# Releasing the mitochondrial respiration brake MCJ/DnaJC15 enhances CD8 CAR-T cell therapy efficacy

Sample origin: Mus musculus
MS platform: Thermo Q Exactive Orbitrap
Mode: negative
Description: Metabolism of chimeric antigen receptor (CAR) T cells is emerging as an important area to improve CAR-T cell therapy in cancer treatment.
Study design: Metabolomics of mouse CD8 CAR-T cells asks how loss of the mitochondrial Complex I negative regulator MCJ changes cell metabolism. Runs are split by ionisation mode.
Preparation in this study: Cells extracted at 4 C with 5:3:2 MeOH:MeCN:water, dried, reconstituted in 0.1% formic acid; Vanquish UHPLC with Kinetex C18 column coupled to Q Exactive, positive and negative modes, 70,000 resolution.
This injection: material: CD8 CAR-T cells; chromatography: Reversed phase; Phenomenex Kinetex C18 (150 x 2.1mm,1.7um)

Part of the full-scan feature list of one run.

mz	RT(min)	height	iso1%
606.888	0.72	1.9e5	-
390.887	0.72	1.9e5	-
232.950	0.72	1.8e5	-
234.020	0.72	1.7e5	-
344.924	0.72	1.5e5	-
348.919	0.72	1.5e5	-
107.996	0.72	1.4e5	-
396.894	0.72	1.4e5	-
548.883	0.72	1.3e5	-
376.926	0.72	1.1e5	-
260.945	0.72	5.9e5	-
338.929	0.72	4.3e5	-
358.915	0.72	3.6e5	-
345.897	0.72	3.1e5	-
566.895	0.72	3.0e5	-
368.942	0.72	2.8e5	-
398.889	0.72	2.7e5	-
418.882	0.72	2.4e5	-
626.874	0.72	2.4e5	-
284.934	0.72	2.2e5	-
588.877	0.72	2.2e5	-
578.911	0.72	2.2e5	-
446.867	0.72	2.1e5	-
330.898	0.72	2.1e5	-
560.900	0.72	1.9e5	-
480.917	0.72	1.8e5	-
479.925	0.72	1.5e5	-
262.910	0.72	1.5e5	-
598.859	0.72	1.5e5	-
244.942	0.72	1.5e5	-
492.895	0.72	1.4e5	-
542.877	0.72	1.2e5	-
664.846	0.72	8.7e4	-
488.906	0.73	6.1e5	-
348.913	0.73	5.5e5	-
644.885	0.73	5.1e5	-
474.884	0.73	4.3e5	-
207.976	0.73	3.7e5	-
208.946	0.73	3.2e5	-
94.993	0.73	3.1e5	-
358.957	0.73	2.9e5	-
630.906	0.73	2.8e5	-
598.921	0.73	2.6e5	-
580.869	0.73	2.2e5	-
128.035	0.73	2.1e5	-
414.947	0.73	2.0e5	-
528.872	0.73	1.8e5	-
294.923	0.73	1.7e5	-
256.962	0.73	1.6e5	-
528.898	0.73	1.4e5	-
594.890	0.73	1.3e5	-
504.873	0.73	1.2e5	-
588.895	0.73	4.0e5	-
90.998	0.73	3.8e5	-
386.952	0.73	3.2e5	-
658.901	0.73	2.3e5	-
296.921	0.73	2.2e5	-
442.900	0.73	2.2e5	-
634.882	0.73	2.0e5	-
502.879	0.73	2.0e5	-
181.985	0.73	1.9e5	-
359.895	0.73	1.9e5	-
436.929	0.73	1.9e5	-
446.877	0.73	1.8e5	-
534.863	0.73	1.8e5	-
542.932	0.73	1.7e5	-
542.890	0.73	1.3e5	-
552.916	0.74	4.7e5	-
598.880	0.74	3.4e5	-
167.973	0.74	3.2e5	-
652.893	0.74	2.9e5	-
380.939	0.74	2.5e5	-
570.885	0.74	2.4e5	-
534.948	0.74	1.9e5	-
732.859	0.74	1.8e5	-
436.887	0.74	1.7e5	-
712.872	0.74	1.7e5	-
294.947	0.74	1.7e5	-
524.921	0.74	1.4e5	-
146.988	0.74	1.2e5	-
498.885	0.74	1.1e5	-
400.932	0.74	5.9e5	-
280.968	0.74	5.7e5	-
195.968	0.74	4.5e5	-
80.917	0.74	4.1e5	-
584.906	0.74	3.8e5	-
654.869	0.74	3.3e5	-
442.942	0.74	2.8e5	-
672.879	0.74	2.6e5	-
240.961	0.74	2.2e5	-
116.072	0.74	2.0e5	-
308.921	0.74	1.9e5	-
474.862	0.74	1.7e5	-
166.972	0.74	1.5e5	-
221.992	0.74	1.4e5	-
310.031	0.74	1.4e5	-
167.003	0.74	1.4e5	-
201.071	0.74	1.1e5	-
108.997	0.74	1.0e5	-
295.080	0.75	5.5e5	-
